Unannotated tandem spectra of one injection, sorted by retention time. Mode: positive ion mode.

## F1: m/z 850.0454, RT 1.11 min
# m/z (Th),Relative (%)
557.928,5
695.656,5
808.003,100
808.999,12
809.988,12
850.051,10

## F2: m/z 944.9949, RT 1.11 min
# m/z (Th),Relative (%)
205.054,84
775.030,100

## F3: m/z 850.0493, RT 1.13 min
# m/z (Th),Relative (%)
683.339,5
807.997,100
808.995,15
809.990,6
810.028,10

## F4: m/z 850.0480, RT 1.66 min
# m/z (Th),Relative (%)
525.053,5
543.962,4
675.970,4
807.925,5
807.997,100
809.005,14

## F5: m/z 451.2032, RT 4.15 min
# m/z (Th),Relative (%)
106.998,6
181.059,6
194.119,6
202.045,59
203.052,9
207.130,6
213.102,5
248.087,100
249.090,11
250.093,8
297.105,7
301.110,5

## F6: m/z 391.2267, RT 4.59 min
# m/z (Th),Relative (%)
149.019,6
177.088,100
178.093,11
207.099,20
279.062,4

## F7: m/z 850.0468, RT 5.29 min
# m/z (Th),Relative (%)
129.099,5
209.082,4
315.124,4
808.002,100
809.013,12
850.041,12

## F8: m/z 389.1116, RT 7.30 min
# m/z (Th),Relative (%)
81.072,4
98.075,4
123.080,4
137.090,5
149.022,36
149.046,6
167.054,19
169.030,7
181.091,5
202.996,5
207.021,6
223.065,17
225.042,100
226.044,18
227.017,8
227.040,8
266.984,5
283.028,9
299.054,23
300.057,6
387.236,5

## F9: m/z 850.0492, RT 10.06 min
# m/z (Th),Relative (%)
121.062,6
133.972,8
137.057,6
149.056,10
177.088,7
195.009,6
197.074,7
209.162,6
305.140,6
351.136,6
433.190,6
497.226,7
523.496,9
573.294,6
807.995,100
808.994,25

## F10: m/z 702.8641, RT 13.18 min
# m/z (Th),Relative (%)
133.001,4
140.070,4
158.966,11
180.962,4
226.952,100
227.960,9
294.948,14
362.928,26
394.091,5
430.910,8
500.006,6

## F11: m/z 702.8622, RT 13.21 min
# m/z (Th),Relative (%)
158.966,13
226.952,100
227.955,11
362.928,13
430.908,9
498.906,5

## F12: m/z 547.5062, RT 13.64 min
# m/z (Th),Relative (%)
95.010,11
113.963,9
115.960,67
131.975,6
133.970,100
149.983,5
151.982,35
167.024,6
183.953,4
422.473,4
452.966,9
469.348,4
480.491,5
506.459,6
507.984,5
508.990,30
509.487,12
509.988,12
517.987,10
526.501,9
527.020,8
527.490,5

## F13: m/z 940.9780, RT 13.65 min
# m/z (Th),Relative (%)
248.890,57
767.712,79
795.204,56
829.248,49
832.687,85
841.306,50
922.022,100

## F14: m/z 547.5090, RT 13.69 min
# m/z (Th),Relative (%)
92.029,7
95.010,7
115.958,100
131.972,13
133.968,85
151.979,50
152.985,11
166.937,11
184.961,14
202.958,15
394.393,8
426.983,7
453.981,9
454.943,7
508.985,38
509.494,14
509.989,15
510.022,10
513.431,7
526.517,10
527.001,19
538.494,9

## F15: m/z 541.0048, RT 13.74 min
# m/z (Th),Relative (%)
95.012,14
176.095,5
206.993,5
311.144,6
365.849,4
381.937,5
421.235,7
424.476,48
424.975,9
425.474,4
442.484,5
451.498,6
460.495,7
480.484,100
480.991,15
481.478,5
481.966,5
489.482,14
498.497,11
507.496,11
509.998,4
517.995,5

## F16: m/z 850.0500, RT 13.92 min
# m/z (Th),Relative (%)
383.154,5
807.999,100
809.000,28
850.044,14

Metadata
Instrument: maXis
Study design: Newly discovered amino acid conjugated bile acids produced by the microbiome are characterised.
Run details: run type: standard; material: muricholic acid isoleucine conjugate standard; dilution: 1 in 50
Project: Novel Conjugate Bile Acids
Keywords: bile acids, microbiome
